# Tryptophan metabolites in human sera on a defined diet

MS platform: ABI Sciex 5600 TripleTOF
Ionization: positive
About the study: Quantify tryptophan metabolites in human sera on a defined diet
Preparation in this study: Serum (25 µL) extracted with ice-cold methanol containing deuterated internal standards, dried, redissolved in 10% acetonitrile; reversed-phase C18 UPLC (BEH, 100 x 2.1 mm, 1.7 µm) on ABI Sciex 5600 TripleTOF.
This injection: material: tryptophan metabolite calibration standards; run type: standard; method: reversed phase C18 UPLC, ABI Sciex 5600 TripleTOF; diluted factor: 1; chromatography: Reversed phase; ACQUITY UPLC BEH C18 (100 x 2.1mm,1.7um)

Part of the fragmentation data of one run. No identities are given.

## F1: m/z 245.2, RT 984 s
"147.0","999"

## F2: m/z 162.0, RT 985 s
"57.9","999"
"58.9","756"
"117.0","710"
"130.0","748"

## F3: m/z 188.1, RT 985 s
"66.0","418"
"92.0","296"
"93.0","149"
"93.0","999"
"106.0","212"
"188.0","951"
"188.0","141"

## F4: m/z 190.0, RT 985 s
"103.9","999"

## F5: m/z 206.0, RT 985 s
"188.0","477"
"206.0","999"

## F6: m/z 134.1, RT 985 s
"57.9","472"
"64.9","999"
"92.9","747"

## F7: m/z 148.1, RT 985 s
"65.0","234"
"76.0","168"
"77.0","170"
"102.9","98"
"120.0","212"
"132.0","999"
"148.0","294"

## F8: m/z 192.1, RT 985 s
"77.0","283"
"91.0","999"
"105.0","165"
"133.0","186"

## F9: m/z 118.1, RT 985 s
"55.9","235"
"58.0","576"
"59.0","73"
"59.9","999"
"76.9","442"

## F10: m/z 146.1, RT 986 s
"59.9","999"
"60.9","806"
"100.9","173"

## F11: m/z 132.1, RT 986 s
"59.9","390"
"62.9","999"
"86.0","350"
"98.9","188"
"99.9","252"
"99.9","63"
"100.9","633"

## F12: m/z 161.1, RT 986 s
"65.0","500"
"103.0","629"
"133.0","477"
"146.0","999"
